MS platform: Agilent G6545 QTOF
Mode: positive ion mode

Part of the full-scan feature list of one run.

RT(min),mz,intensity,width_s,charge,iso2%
2.99,723.296,3.5e3,4,-,-
2.99,587.050,3.4e3,4,-,-
2.99,406.317,3.4e3,3,-,-
2.99,720.285,3.2e3,5,-,-
2.99,314.075,2.9e3,6,-,-
2.99,413.120,2.9e3,6,-,-
2.99,429.171,2.9e3,6,-,-
3.00,508.181,1.7e4,3,1,-
3.00,624.227,1.2e4,4,-,-
3.00,559.193,1.2e4,4,-,-
3.00,571.082,1.0e4,4,1,-
3.00,373.183,7.3e3,7,-,-
3.00,270.053,7.3e3,4,-,-
3.00,344.149,7.2e3,3,1,-
3.00,628.074,7.2e3,4,1,-
3.00,715.270,4.8e3,3,-,-
3.00,633.263,4.8e3,5,1,-
3.00,645.154,4.8e3,3,1,-
3.00,400.125,4.4e3,3,-,-
3.00,914.203,3.2e3,3,-,-
3.00,842.358,3.1e3,9,1,-
3.00,612.103,3.0e3,4,-,-
3.00,1087.231,3.0e3,2,-,-
3.00,306.555,2.9e3,3,2,-
3.00,1031.241,2.8e3,2,-,-
3.00,485.086,6.8e3,4,1,-
3.00,321.131,5.5e3,4,-,-
3.00,586.227,5.0e3,4,1,-
3.00,530.163,3.4e3,3,-,-
3.00,944.170,3.3e3,2,-,-
3.00,884.200,3.1e3,3,1,-
3.00,928.196,3.0e3,3,-,-
3.01,576.243,1.3e4,7,1,10
3.01,107.049,9.5e3,6,-,-
3.01,433.113,8.4e3,4,1,-
3.01,220.028,5.5e3,4,-,-
3.01,411.114,4.6e3,4,-,-
3.01,705.199,3.2e3,3,-,-
3.01,242.013,3.2e3,4,-,-
3.01,693.177,3.0e3,3,-,-
3.02,658.213,1.7e4,3,1,-
3.02,433.168,1.6e4,3,1,-
3.02,706.306,9.9e3,5,-,-
3.02,183.536,9.7e3,4,2,-
3.02,515.099,8.0e3,3,1,16
3.02,549.124,7.1e3,4,1,-
3.02,366.068,5.9e3,4,1,-
3.02,423.064,5.6e3,4,-,-
3.02,455.095,4.9e3,4,1,-
3.02,370.087,3.5e3,4,-,-
3.02,679.185,3.4e3,3,-,-
3.02,322.074,3.1e3,3,-,-
3.02,429.125,2.9e3,4,-,-
3.02,204.050,2.9e3,3,-,-
3.02,136.075,2.8e3,4,-,-
3.03,407.092,5.7e3,4,1,-
3.03,647.167,5.0e3,5,-,-
3.03,607.214,4.3e3,5,1,-
3.03,184.206,2.9e3,4,-,-
3.04,557.163,1.5e4,4,-,-
3.04,609.218,1.3e4,3,1,-
3.04,219.102,1.1e4,3,1,-
3.04,366.134,9.5e3,3,1,-
3.04,137.060,9.0e3,5,-,-
3.04,625.227,8.0e3,6,-,-
3.04,626.241,7.9e3,4,-,-
3.04,311.128,7.3e3,6,1,-
3.04,542.171,7.0e3,3,-,-
3.04,571.200,5.2e3,6,-,-
3.04,663.137,4.2e3,4,1,-
3.04,540.243,4.0e3,3,-,-
3.04,325.108,3.9e3,4,-,-
3.04,696.437,3.5e3,3,-,-
3.05,527.173,1.0e4,3,1,-
3.05,538.228,8.5e3,3,1,-
3.05,561.172,7.9e3,4,-,-
3.05,649.210,7.8e3,4,1,-
3.05,325.143,7.6e3,5,1,-
3.05,323.128,7.4e3,4,-,-
3.05,175.075,4.8e3,4,-,-
3.05,163.076,3.7e3,12,-,-
3.05,343.119,3.3e3,4,-,-
3.05,519.168,3.2e3,2,-,-
3.05,161.053,2.8e3,53,-,-
3.06,413.178,6.7e3,14,1,-
3.06,390.249,6.6e3,4,1,-
3.06,265.152,6.3e3,5,-,-
3.06,246.134,5.4e3,5,-,-
3.06,514.213,3.2e3,3,-,-
3.06,223.181,3.1e3,4,-,-
3.06,331.153,2.8e3,5,-,-
3.07,238.181,5.4e3,4,-,-
3.07,387.158,3.8e3,8,-,-
3.07,435.129,3.6e3,3,-,-
3.07,331.155,3.2e3,4,-,-
3.07,191.071,2.8e3,3,-,-
3.08,663.190,8.7e3,4,1,-
3.08,725.293,4.7e3,5,1,-
3.08,382.171,3.1e3,4,-,-
3.08,807.211,2.9e3,3,1,-
3.09,539.116,1.1e4,3,1,-
3.09,273.076,6.9e3,5,-,-
3.09,610.190,6.8e3,4,1,-
3.09,532.218,6.2e3,4,-,-
3.09,517.133,5.9e3,3,1,-
3.09,387.126,5.7e3,4,-,-
3.09,438.212,4.7e3,6,-,-
3.09,285.279,3.7e3,5,-,-
3.09,640.218,3.4e3,3,-,-
3.09,429.209,3.3e3,25,-,-
3.09,200.201,3.0e3,3,-,-
3.09,227.071,3.0e3,5,-,-
3.09,645.178,2.8e3,5,-,-
3.10,340.118,9.3e3,4,-,-
3.10,485.104,9.3e3,4,1,-
3.10,505.134,6.8e3,4,1,-
3.10,629.271,5.1e3,6,1,-
3.10,547.078,4.4e3,2,-,-
3.10,251.040,4.0e3,3,-,-
3.10,709.207,3.6e3,3,1,59
3.10,257.081,3.3e3,7,-,-
3.10,214.917,3.1e3,5,-,-
3.10,695.183,3.0e3,3,-,-
3.10,527.117,3.0e3,5,-,-
3.10,558.069,1.3e4,3,1,12
3.10,457.111,1.2e4,3,1,-
3.10,346.142,1.0e4,9,2,-
3.10,702.202,7.5e3,4,1,-
3.10,357.151,6.9e3,3,-,-
3.10,498.219,3.0e3,3,-,-
3.10,166.159,2.8e3,3,-,-
3.11,324.146,1.3e4,4,2,-
3.11,859.262,9.0e3,3,1,-
3.11,570.197,7.1e3,4,-,-
3.11,471.127,5.9e3,2,-,-
3.11,827.272,4.3e3,11,1,-
3.11,459.163,4.2e3,2,-,-
3.12,604.203,1.2e4,11,1,-
3.12,535.323,9.9e3,2,1,-
3.12,1017.225,6.8e3,3,1,-
3.12,547.181,5.5e3,5,1,-
3.12,989.233,3.9e3,2,-,-
3.12,715.270,3.9e3,3,1,-
3.12,293.222,3.5e3,6,-,-
3.12,210.185,3.0e3,4,-,-
3.13,201.007,1.4e4,6,-,-
3.13,429.170,6.6e3,2,-,-
3.13,441.173,6.4e3,3,1,25
3.13,602.187,5.0e3,6,-,-
3.13,1003.251,4.9e3,3,1,-
3.13,588.053,3.8e3,5,-,-
3.13,764.311,3.8e3,3,1,-
3.13,830.144,3.2e3,4,-,-
3.13,298.567,3.1e3,4,-,-
3.13,447.129,2.8e3,4,-,-
3.14,595.050,1.3e4,3,1,49
3.14,287.008,1.0e4,6,1,-
3.14,636.076,9.3e3,3,1,51
3.14,225.055,8.8e3,4,1,-
3.14,616.202,8.7e3,3,1,-
3.14,286.043,7.9e3,5,2,-
3.14,253.050,7.8e3,4,-,-
3.14,485.077,5.9e3,2,1,-
3.14,110.975,5.9e3,7,-,-
3.14,371.132,5.8e3,3,-,-
3.14,620.232,5.6e3,5,-,-
3.14,637.227,5.2e3,4,1,-
3.14,131.049,4.8e3,5,-,-
3.14,434.239,4.6e3,2,-,-
3.14,646.202,3.4e3,4,-,-
3.14,182.995,3.3e3,6,-,-
3.14,444.165,3.2e3,3,-,-
3.14,903.257,3.1e3,2,-,-
3.14,648.197,2.8e3,4,-,-
3.15,306.556,1.9e4,4,2,-
3.15,662.208,1.6e4,3,1,13
3.15,818.164,1.1e4,3,2,-
3.15,213.055,1.1e4,4,-,-
3.15,448.291,1.1e4,7,1,-
3.15,403.158,1.0e4,3,1,-
3.15,635.240,1.0e4,3,1,-
3.15,870.284,9.8e3,3,1,-
3.15,511.121,8.0e3,4,1,-
3.15,137.023,7.8e3,5,-,-
3.15,178.036,7.1e3,5,-,-
3.15,214.062,6.4e3,4,-,-
3.15,434.274,5.0e3,4,-,-
3.15,243.018,4.6e3,6,-,-
3.15,630.184,4.2e3,4,-,-
3.15,358.164,4.1e3,3,-,-
3.15,197.060,3.9e3,5,-,-
3.15,578.187,3.8e3,3,-,-
3.15,243.041,3.7e3,6,-,-
3.15,134.037,3.6e3,6,-,-
3.15,617.093,3.5e3,3,-,-
3.15,482.203,3.5e3,2,-,-
3.15,427.158,3.0e3,4,-,-
3.15,575.098,1.3e4,5,1,31
3.15,587.050,1.2e4,5,-,-
3.15,604.234,1.1e4,3,1,-
3.15,634.134,5.2e3,6,1,-
3.15,667.253,4.3e3,5,1,-
3.15,269.044,3.6e3,5,-,-
3.15,596.125,3.1e3,6,-,-
3.15,600.246,2.8e3,6,1,-
3.15,293.186,2.8e3,4,-,-
3.16,222.185,9.7e3,3,-,-
3.16,612.102,6.8e3,6,1,-
3.16,272.186,6.5e3,7,1,-
3.16,323.023,5.1e3,5,-,-
3.16,707.303,4.8e3,3,1,-
3.16,602.219,3.4e3,4,-,-
3.16,517.099,3.2e3,5,-,-
3.16,354.136,3.0e3,3,-,-
3.16,945.264,2.9e3,5,1,-
3.16,600.242,2.8e3,4,1,-
3.17,468.223,1.4e4,4,1,-
3.17,288.144,1.0e4,10,1,-
3.17,877.309,8.8e3,2,1,-
3.17,417.168,5.4e3,6,1,-
3.17,450.342,4.5e3,3,-,-
3.17,299.059,3.6e3,5,-,-
3.17,124.991,3.2e3,7,-,-
3.17,721.319,3.0e3,2,-,-
3.17,777.221,2.8e3,3,-,-
3.17,429.159,2.8e3,3,-,-
3.18,315.087,1.9e4,4,1,-
3.18,566.150,7.5e3,4,1,-
3.18,335.110,5.4e3,5,-,-
3.18,840.273,3.4e3,3,-,-
3.18,809.226,2.9e3,3,1,-
3.19,531.113,1.4e4,4,1,-
3.19,580.165,8.2e3,3,1,-
3.19,149.060,5.2e3,5,-,-
3.19,730.201,5.2e3,3,1,-
3.19,451.158,3.9e3,6,-,-
3.19,383.167,3.5e3,7,-,-
3.19,399.199,3.2e3,14,-,-
3.19,495.183,1.4e4,9,1,-
3.19,269.081,7.2e3,4,-,-
3.19,617.108,6.6e3,2,1,-
3.19,380.111,6.0e3,4,1,-
3.19,361.162,4.7e3,5,-,-
3.19,117.033,4.5e3,4,-,-
3.19,547.108,3.5e3,5,-,-
3.19,617.186,2.9e3,3,-,-
3.20,356.149,7.7e3,4,-,-
3.20,550.329,4.7e3,3,1,-
3.20,432.259,4.6e3,6,-,-
3.20,535.322,3.9e3,3,-,-
3.20,625.296,3.4e3,6,-,-
3.21,565.333,1.4e4,3,1,-
3.21,500.212,5.2e3,3,1,-
3.21,145.031,4.2e3,5,-,-
3.21,107.049,4.0e3,5,-,-
3.21,219.101,3.5e3,6,-,-
3.21,229.228,2.9e3,3,-,-
3.21,608.174,2.9e3,4,-,-
3.21,400.123,2.8e3,3,-,-
3.21,365.106,2.7e3,8,-,-
3.22,218.212,1.0e4,5,1,-
3.22,323.055,9.0e3,3,1,-
3.22,523.064,7.8e3,4,1,-
3.22,502.134,7.4e3,4,1,-
3.22,415.150,6.7e3,3,1,-
3.22,919.282,3.8e3,3,1,-
3.22,176.144,3.3e3,3,-,-
3.22,262.032,3.2e3,3,-,-
3.22,647.230,2.8e3,3,-,-
3.23,459.220,4.1e3,4,-,-
3.24,397.147,1.9e4,4,1,7
3.24,271.060,1.5e4,4,-,-
3.24,603.204,1.2e4,4,-,-
3.24,579.134,1.1e4,4,-,-
3.24,596.160,6.0e3,3,1,-
3.24,331.081,5.7e3,4,1,-
3.24,309.045,3.1e3,4,-,-
3.24,143.040,1.2e4,49,-,-
3.24,532.219,1.1e4,5,1,-
3.24,442.222,4.5e3,4,-,-
3.24,285.279,3.7e3,39,-,-
3.24,644.200,3.3e3,5,1,-
3.24,520.218,3.1e3,3,-,-
3.24,329.157,3.1e3,5,-,-
3.25,111.012,3.2e3,28,-,-
3.25,131.930,3.2e3,7,-,-
3.26,128.019,3.9e3,50,-,-
3.26,458.166,3.3e3,3,-,-
3.27,182.191,1.8e4,7,1,-
3.27,628.239,5.1e3,5,1,-
3.27,285.254,4.0e3,3,-,-
3.27,543.185,3.4e3,3,-,-
3.27,378.137,2.9e3,3,-,-
3.28,301.071,1.4e4,4,-,-
3.28,273.076,1.0e4,4,1,-
3.28,256.228,9.7e3,5,-,-
3.28,571.104,8.5e3,5,-,-
3.28,592.179,4.8e3,3,1,-
3.28,285.603,4.8e3,5,2,-
3.28,604.206,4.4e3,7,1,-
3.28,190.944,3.6e3,8,-,-
3.28,257.245,3.1e3,7,-,-
3.28,681.167,2.9e3,3,1,-
3.28,294.040,2.9e3,3,-,-
3.29,689.204,9.6e3,4,1,17
3.29,543.110,7.5e3,3,1,-
3.29,463.223,7.1e3,21,1,-
3.29,522.132,6.5e3,3,-,-
3.29,616.070,4.9e3,7,-,-
3.29,343.173,4.2e3,3,-,-
3.29,292.228,3.9e3,3,-,-
3.29,136.931,3.5e3,9,-,-
3.29,529.262,3.4e3,4,-,-
3.29,280.042,3.2e3,3,-,-
3.29,227.070,2.8e3,4,-,-
3.29,251.172,2.7e3,3,-,-
3.29,295.238,1.5e4,3,1,-
3.29,299.055,8.9e3,4,1,-
3.29,610.190,5.2e3,3,1,-
3.29,684.249,4.9e3,4,1,-
3.29,515.115,4.2e3,2,-,-
3.29,718.270,3.4e3,5,1,-
3.29,214.918,3.1e3,7,-,-
3.30,565.332,6.3e3,3,-,-
3.30,230.890,4.5e3,8,-,-
3.30,618.216,4.4e3,4,-,-
3.30,299.269,2.8e3,3,-,-
3.31,578.200,1.4e4,2,1,9
3.31,618.139,4.8e3,2,-,-
3.31,488.285,3.7e3,7,-,-
3.32,425.178,9.3e3,3,1,-
3.32,345.181,5.8e3,3,-,-
3.33,434.091,8.1e3,3,1,-
3.33,315.264,5.0e3,3,-,-
3.33,229.141,4.1e3,4,-,-
3.34,686.212,2.0e4,3,1,12
3.34,659.195,9.3e3,3,1,-
3.34,602.108,7.1e3,4,1,-
3.34,417.296,5.3e3,3,1,-
3.34,654.240,3.6e3,3,1,-
3.34,872.369,3.2e3,4,1,-
3.34,309.007,2.9e3,4,-,-
3.34,573.033,1.8e4,3,1,16
3.34,1059.200,1.7e4,3,1,-
3.34,598.087,1.3e4,3,1,-
3.34,688.296,1.3e4,5,1,-
3.34,1061.184,1.2e4,3,1,22
3.34,543.081,9.6e3,3,1,-
3.34,1075.167,9.3e3,3,1,25
3.34,561.083,9.3e3,3,1,39
3.34,1091.140,9.0e3,2,1,29
3.34,299.548,8.8e3,3,-,-
3.34,589.078,5.7e3,5,1,-
3.34,668.160,5.6e3,3,1,-
3.34,585.121,5.4e3,7,-,-
3.34,531.113,5.1e3,5,1,-
3.34,589.115,5.1e3,3,1,-
3.34,607.343,4.8e3,3,-,-
3.34,613.056,3.0e3,3,-,-
3.35,315.087,1.1e4,5,1,-
3.35,582.159,1.0e4,5,1,16
3.35,506.202,6.1e3,7,1,-
3.35,307.597,2.8e3,10,-,-
3.36,323.128,5.5e3,4,1,-
3.36,325.143,4.8e3,4,-,-
3.36,144.102,4.6e3,7,-,-
3.37,302.270,1.8e4,3,1,-
3.37,645.153,1.6e4,4,1,14
3.37,607.202,1.5e4,4,-,-
3.37,661.122,1.4e4,4,1,17
3.37,137.060,1.2e4,4,-,-
3.37,175.075,1.0e4,4,-,-
3.37,535.109,1.0e4,3,1,-
3.37,201.007,8.4e3,7,-,-
3.37,187.075,5.1e3,4,-,-
3.37,197.060,4.7e3,8,-,-
3.37,311.128,4.6e3,4,1,-
3.37,235.097,4.2e3,4,-,-
3.37,220.170,3.7e3,7,-,-
3.38,256.227,1.2e4,4,-,-
3.38,323.079,8.3e3,4,2,-
3.38,287.233,6.9e3,4,-,-
3.38,579.134,5.4e3,5,1,-
3.38,1089.209,5.3e3,4,1,-
3.38,287.008,5.1e3,10,-,-
3.38,184.170,4.2e3,4,-,-
3.38,649.160,3.7e3,4,1,-
3.39,313.108,5.8e3,4,1,-
3.39,337.108,5.3e3,4,1,-
3.39,553.094,5.0e3,4,2,-
3.39,392.101,4.0e3,4,-,-
3.39,597.138,3.7e3,3,2,-
3.39,311.270,3.5e3,5,-,-
3.39,286.048,1.8e4,4,1,-
3.39,573.092,1.1e4,7,1,-
3.39,294.040,8.5e3,5,2,-
3.39,475.160,7.3e3,4,1,-
3.39,568.098,4.7e3,3,2,-
3.39,497.142,3.2e3,5,-,-
3.39,433.197,2.7e3,3,-,-
